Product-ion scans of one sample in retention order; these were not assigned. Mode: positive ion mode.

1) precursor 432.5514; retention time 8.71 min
          peak            m/z  Intensity (%)
--------------------------------------------
             1        133.051            100
             2        114.083              5
             3        132.055              5
             4        222.142              3
             5        146.105              3
             6         91.081              3
             7         90.039              2
             8        115.115              1

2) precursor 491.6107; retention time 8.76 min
          peak            m/z  Intensity (%)
--------------------------------------------
             1        133.083            100
             2        192.140             18
             3        371.163             18
             4        164.920             17
             5        357.146              9
             6        475.004              8
             7        435.128              7
             8        128.954              6
             9        436.896              5
            10        291.021              5
            11        393.257              5
            12        456.711              5
            13        220.082              4
            14        411.749              4
            15        292.303              4

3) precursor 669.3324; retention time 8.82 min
          peak            m/z  Intensity (%)
--------------------------------------------
             1        369.183            100
             2        613.270             89
             3        557.208             54
             4        669.333             40
             5        313.121             32
             6        181.026             18
             7        283.110             12
             8        245.094              8
             9        501.145              4
            10        227.047              3
            11        383.199              3
            12        189.032              3
            13        339.173              3
            14        353.189              3
            15        241.063              2
            16        297.126              2
            17        257.058              1
            18        239.047              1
            19        295.110              1
            20        175.016              1
            21        231.079              1
            22        327.137              1

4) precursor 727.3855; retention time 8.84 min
          peak            m/z  Intensity (%)
--------------------------------------------
             1        669.292            100
             2        709.436             19
             3        667.366             17
             4        642.124             14
             5        573.357             12
             6        710.560             10
             7        671.317             10
             8        668.555              9
             9        691.131              8
            10        613.228              7
            11        645.039              6
            12        471.493              6
            13        603.799              6
            14        268.107              6
            15        718.970              5
            16        661.316              5
            17        684.627              5
            18        640.379              5
            19        650.544              4
            20        677.326              4
            21        217.155              4
            22        524.850              4
            23        428.233              4
            24        635.526              4
            25        701.740              4
            26        653.043              4
            27        639.338              3
            28        600.356              3
            29        377.180              3
            30        568.571              3
            31        629.105              3
            32        633.298              3
            33        646.273              3
            34        393.426              3
            35        251.199              3
            36        699.790              3

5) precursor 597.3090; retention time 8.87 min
          peak            m/z  Intensity (%)
--------------------------------------------
             1        455.136            100
             2        339.242             85
             3        338.236             46
             4        340.240             36
             5        465.024             29
             6        455.236             29
             7        234.827             25
             8        289.700             24
             9        499.154             24
            10        118.143             24
            11         92.029             24
            12         94.983             23
            13        587.799             23
            14        359.051             22

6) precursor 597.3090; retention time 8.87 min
          peak            m/z  Intensity (%)
--------------------------------------------
             1        455.036            100
             2        579.448             99
             3        339.281             94
             4        564.408             85
             5        340.185             47
             6        578.540             45
             7        537.351             44
             8        555.412             36
             9        536.355             31
            10        523.295             30
            11        538.542             29
            12        539.294             28
            13        551.044             27
            14        561.335             26
            15        507.288             26
            16        219.180             25
            17        565.456             25
            18        387.104             24
            19        541.412             24
            20        580.427             22
            21        442.246             20
            22        255.207             19
            23        341.229             19
            24        562.423             19
            25        484.336             19
            26        588.434             18
            27        338.411             17
            28        451.217             16
            29        184.150             14
            30        553.205             14
            31        305.205             14
            32        498.415             13
            33        477.243             13
            34        351.711             13
            35        295.302             12
            36        383.330             12

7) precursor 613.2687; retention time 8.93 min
          peak            m/z  Intensity (%)
--------------------------------------------
             1        313.120            100
             2        557.208             81
             3        613.270             36
             4        369.183             29
             5        283.110             13
             6        245.094              9
             7        501.145              9
             8        181.026              8
             9        227.047              5
            10        189.031              5
            11        327.136              3
            12        297.126              3
            13        257.058              2
            14        383.199              2
            15        239.048              2
            16        241.063              2
            17        175.016              2
            18        353.189              2
            19        231.078              1

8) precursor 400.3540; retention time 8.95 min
          peak            m/z  Intensity (%)
--------------------------------------------
             1        132.077            100
             2        133.080             29
             3        134.081              7
             4        114.066              4
             5        285.299              1
             6         91.058              1

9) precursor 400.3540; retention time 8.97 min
          peak            m/z  Intensity (%)
--------------------------------------------
             1        132.026            100
             2        133.022             38
             3        340.151             12
             4        300.129             12
             5        299.021             10
             6         90.082              9
             7        382.240              9
             8        114.026              8
             9        383.249              8
            10        134.111              7
            11        343.246              5

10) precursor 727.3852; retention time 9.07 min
          peak            m/z  Intensity (%)
--------------------------------------------
             1        669.366            100
             2        667.312             73
             3        643.188             46
             4        709.302             43
             5        668.384             37
             6        710.606             36
             7        642.104             33
             8        691.490             32
             9        683.305             25
            10        670.435             23
            11        567.423             21
            12        708.389             18
            13        636.264             16
            14        654.349             16
            15        500.183             14
            16        698.360             13
            17        482.504             12
            18        645.396             12
            19        471.177             10
            20        700.643             10
            21        688.797              9
            22        718.924              9
            23        637.594              8
            24        695.362              8
            25        653.520              8
            26        612.254              8
            27        650.367              7
            28        684.459              7
            29        481.350              7
            30        623.939              7
            31        664.481              7
            32        701.338              7
            33        377.202              7
            34        609.416              7
            35        666.457              6
            36        615.466              6

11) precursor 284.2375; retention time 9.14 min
          peak            m/z  Intensity (%)
--------------------------------------------
             1        284.233            100
             2        252.231             44
             3        267.288             30
             4        266.187             20
             5        234.298             16
             6        249.281              7
             7        199.956              6
             8        199.183              5
             9        185.216              4
            10        243.068              3
            11        178.225              3
            12        214.217              3
            13        226.892              3
            14        143.140              3
            15        224.094              3
            16        256.276              2
            17        134.140              2
            18        220.203              2
            19        158.173              2
            20        177.134              2
            21        213.242              2
            22        240.914              2
            23        192.200              1
            24        171.132              1
            25        242.278              1
            26        239.170              1
            27        136.137              1
            28        132.952              1
            29        196.142              1
            30        191.196              1
            31        144.138              1
            32        193.229              1
            33        129.045              1
            34        246.045              1
            35        221.035              1
            36        226.013              1

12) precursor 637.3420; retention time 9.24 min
          peak            m/z  Intensity (%)
--------------------------------------------
             1        353.189            100
             2        581.284             98
             3        637.344             97
             4        525.222             24
             5        165.032             14
             6        297.126             12
             7        241.063              7
             8        525.151              3
             9        393.088              3
            10        229.100              3
            11        239.084              2
            12        469.157              2
            13        337.025              1
            14        582.299              1

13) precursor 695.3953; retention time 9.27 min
          peak            m/z  Intensity (%)
--------------------------------------------
             1        637.343            100
             2        695.396             61
             3        581.281             13
             4        353.188              4

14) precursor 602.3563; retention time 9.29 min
          peak            m/z  Intensity (%)
--------------------------------------------
             1        602.352            100
             2        384.161             35
             3        166.012             12
             4        241.088              2
             5        219.160              2
             6        585.506              2
             7        593.248              1
             8        385.204              1
             9        584.617              1
            10        544.403              1

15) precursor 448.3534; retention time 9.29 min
          peak            m/z  Intensity (%)
--------------------------------------------
             1        206.111            100
             2        205.105             59
             3        207.116             43
             4        163.117             38
             5        224.143             30
             6        149.024             26
             7        223.139             23
             8        164.121             23
             9        388.337             14
            10        150.028             11
            11        192.842              6
            12        348.981              6
            13        156.138              5
            14        172.799              5
            15        244.021              5
            16        414.119              5
            17        331.233              5
            18        359.337              5
            19        112.917              4
            20        269.243              4
            21        274.787              4
            22        110.005              4

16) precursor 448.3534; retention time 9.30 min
          peak            m/z  Intensity (%)
--------------------------------------------
             1        416.396            100
             2        224.105             95
             3        290.175             90
             4        223.140             88
             5        388.340             61
             6        289.059             60
             7        439.457             59
             8        415.478             57
             9        430.276             50
            10        142.096             43
            11        206.109             26
            12        205.056             24
            13        308.266             22
            14        431.275             19
            15        403.160             19
            16        429.335             15
            17        207.237             15
            18        307.231             14
            19        406.224             11
            20        391.010             11
            21        362.960             11
            22        149.061             10
            23        392.165             10
            24        150.063              9
            25         86.041              9
            26        192.903              9
            27        390.234              8
            28        336.256              7
            29        412.361              7
            30        440.129              6
            31        364.082              5
            32        177.857              5
            33        163.129              5
            34        432.116              5
            35        389.033              5
            36        220.927              4

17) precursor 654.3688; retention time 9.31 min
          peak            m/z  Intensity (%)
--------------------------------------------
             1        637.366            100
             2        436.184             16
             3        636.570             11
             4        569.025              7
             5        618.261              6
             6        598.278              6
             7        596.346              5
             8        597.122              4
             9        399.291              3
            10        572.377              3
            11        599.336              3
            12        594.346              3
            13        569.872              3
            14        595.512              2
            15        622.380              2
            16        283.282              1
            17        610.602              1
            18        645.537              1

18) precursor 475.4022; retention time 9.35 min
          peak            m/z  Intensity (%)
--------------------------------------------
             1        205.149            100
             2        146.112             43
             3        131.112             24
             4        132.096             23
             5        237.175             14
             6        443.379              9
             7        397.337              5
             8        163.138              4
             9        238.253              3
            10        204.143              2
            11        239.238              1
            12        369.342              1
            13        104.101              1

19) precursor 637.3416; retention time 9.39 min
          peak            m/z  Intensity (%)
--------------------------------------------
             1        353.189            100
             2        637.346             92
             3        581.293             66
             4        581.221             36
             5        525.169             18
             6        165.031             16
             7        525.232             15
             8        297.126             13
             9        393.087             10
            10        241.063              8
            11        337.025              4
            12        469.117              3
            13        229.099              3
            14        239.084              2
            15        147.117              2
            16        375.077              1

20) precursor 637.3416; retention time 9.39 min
          peak            m/z  Intensity (%)
--------------------------------------------
             1        581.223            100
             2        353.178             11
             3        525.165              5
             4        581.840              2

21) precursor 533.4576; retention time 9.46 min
          peak            m/z  Intensity (%)
--------------------------------------------
             1        475.389            100
             2        515.401             17
             3        473.255             15
             4        449.063             11
             5        431.480             10
             6        516.388             10
             7        524.764              7
             8        447.986              6
             9        489.999              6
            10        459.234              5
            11        497.376              5
            12        514.594              4
            13        278.694              3
            14        491.227              3
            15        501.259              3
            16        488.682              3
            17        477.277              3
            18        415.034              3
            19        498.287              3
            20        452.220              3
            21        474.431              3
            22        451.258              2
            23        504.476              2
            24        487.504              2
            25        310.373              2
            26        417.256              2
            27        399.423              2
            28        294.895              2
            29        351.318              2
            30        305.108              2
            31        445.402              2
            32        492.286              2
            33        471.297              2
            34        294.225              2
            35        213.209              2
            36        470.176              2

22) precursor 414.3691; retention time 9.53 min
          peak            m/z  Intensity (%)
--------------------------------------------
             1        354.234            100
             2        355.216             25
             3        357.136             22
             4        278.245             22
             5        397.225             16
             6        396.397             16
             7        356.213              6
             8        312.272              6
             9        311.340              5
            10        405.930              5
            11        350.736              5
            12        301.183              5
            13        325.341              4
            14        378.336              3
            15        279.166              3
            16        373.170              3
            17        297.275              3
            18        159.134              3
            19        369.292              3
            20        176.128              2
            21        204.240              2
            22        302.265              2
            23        404.014              2
            24        327.128              2
            25        395.301              2
            26        328.665              2
            27        169.193              2
            28        244.248              2
            29        379.219              2
            30        304.107              2
            31        240.139              1
            32        386.195              1
            33        368.679              1
            34        384.782              1
            35        382.426              1
            36        132.937              1

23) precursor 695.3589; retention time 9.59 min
          peak            m/z  Intensity (%)
--------------------------------------------
             1        184.074            100
             2        457.190             14
             3        185.078             13
             4        312.141              7
             5        230.250              7
             6        141.829              6
             7        418.655              6
             8        564.183              6
             9        181.788              6
            10        157.978              5
            11         95.984              5
            12        102.121              5
            13        164.204              5
            14        122.956              5
            15        541.907              5

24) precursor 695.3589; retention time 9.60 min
          peak            m/z  Intensity (%)
--------------------------------------------
             1        184.101            100
             2        637.273             87
             3        659.371             28
             4        621.473             26
             5        677.628             24
             6        635.531             22
             7        639.152             19
             8        629.715             18
             9        477.294             16
            10        620.741             16
            11        364.937             15
            12        511.366             15
            13        597.599             14
            14        613.060             12
            15        610.339             12
            16        626.909             11
            17        468.223             11
            18        185.143             10
            19        596.568              9
            20        634.570              9
            21        280.346              8
            22        510.566              8
            23        657.521              8
            24        650.416              8
            25        385.152              7
            26        608.210              7
            27        639.984              7
            28        556.847              7
            29        414.482              7
            30        593.426              6
            31        563.624              6
            32        605.241              6
            33        651.276              6
            34        686.504              6
            35        676.566              6
            36        453.169              6

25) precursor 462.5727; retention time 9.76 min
          peak            m/z  Intensity (%)
--------------------------------------------
             1        445.525            100
             2        145.068             90
             3        143.120             35
             4        429.657              8
             5        146.050              3
             6        162.084              2
             7        117.149              2

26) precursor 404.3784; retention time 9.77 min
          peak            m/z  Intensity (%)
--------------------------------------------
             1        180.071            100
             2        372.233             64
             3        369.187             24
             4        344.246             21
             5        307.203             18
             6        387.354             18
             7        330.229             16
             8        193.985             15
             9        270.234             13
            10        120.085             13
            11        386.342             12
            12        360.158              9
            13        319.050              8
            14        329.203              8
            15        346.687              7
            16        345.330              7
            17        368.352              7
            18        271.166              6
            19        362.351              5
            20        361.224              5
            21        259.088              4
            22        319.940              4
            23        316.201              3
            24        103.111              3
            25        348.161              3
            26        300.311              3
            27        341.005              3
            28        283.346              3
            29        363.244              3
            30        166.004              3
            31        373.046              3
            32        313.297              3
            33        265.091              2
            34        376.426              2
            35        322.949              2
            36        302.704              2

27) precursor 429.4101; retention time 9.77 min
          peak            m/z  Intensity (%)
--------------------------------------------
             1        295.195            100
             2        313.205             19
             3        371.164             15
             4        341.020              7
             5        396.451              7
             6        191.134              6
             7        369.231              6
             8         98.984              5
             9        130.050              4
            10        284.918              2
            11        414.693              2
            12        147.917              2
            13        109.041              2
            14        162.047              2

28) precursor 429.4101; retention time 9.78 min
          peak            m/z  Intensity (%)
--------------------------------------------
             1        369.147            100
             2        295.235             37
             3        341.006             19
             4        371.166             19
             5        411.046             15
             6        370.179             14
             7        401.493             11
             8        191.061              8
             9        397.397              7
            10        345.049              7
            11        412.117              7
            12        371.977              7
            13        355.234              6
            14        130.089              6
            15        359.076              4
            16        368.213              4
            17        342.109              4
            18        388.095              4
            19        310.271              3
            20        344.143              3
            21        297.221              3
            22        273.006              3
            23        359.997              3
            24        317.205              3
            25        373.208              3
            26        395.432              2
            27        219.173              2
            28        163.171              2
            29        387.114              2
            30        296.233              2
            31        201.102              2
            32        358.326              2
            33        351.219              2
            34         96.987              2
            35        307.173              2
            36        414.485              2

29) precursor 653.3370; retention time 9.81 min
          peak            m/z  Intensity (%)
--------------------------------------------
             1        369.183            100
             2        447.170             31
             3        181.026             23
             4        653.345             10
             5        597.219              9
             6        597.272              6
             7        621.312              6
             8        541.161              5
             9        267.152              4
            10        147.117              3
            11        391.108              2
            12        353.189              2
            13        409.065              2
            14        329.098              1
            15        311.142              1
            16        367.205              1
            17        245.094              1
            18        117.010              1

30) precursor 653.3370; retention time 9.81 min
          peak            m/z  Intensity (%)
--------------------------------------------
             1        369.190            100
             2        597.196             29
             3        447.129             27
             4        621.374              3
             5        391.087              1
             6        541.171              1

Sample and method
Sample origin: Homo sapiens
MS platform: LTQ Velos ETD
Clinical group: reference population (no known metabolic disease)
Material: cerebrospinal fluid
Method: lipidomics LC-MS/MS positive mode
Title: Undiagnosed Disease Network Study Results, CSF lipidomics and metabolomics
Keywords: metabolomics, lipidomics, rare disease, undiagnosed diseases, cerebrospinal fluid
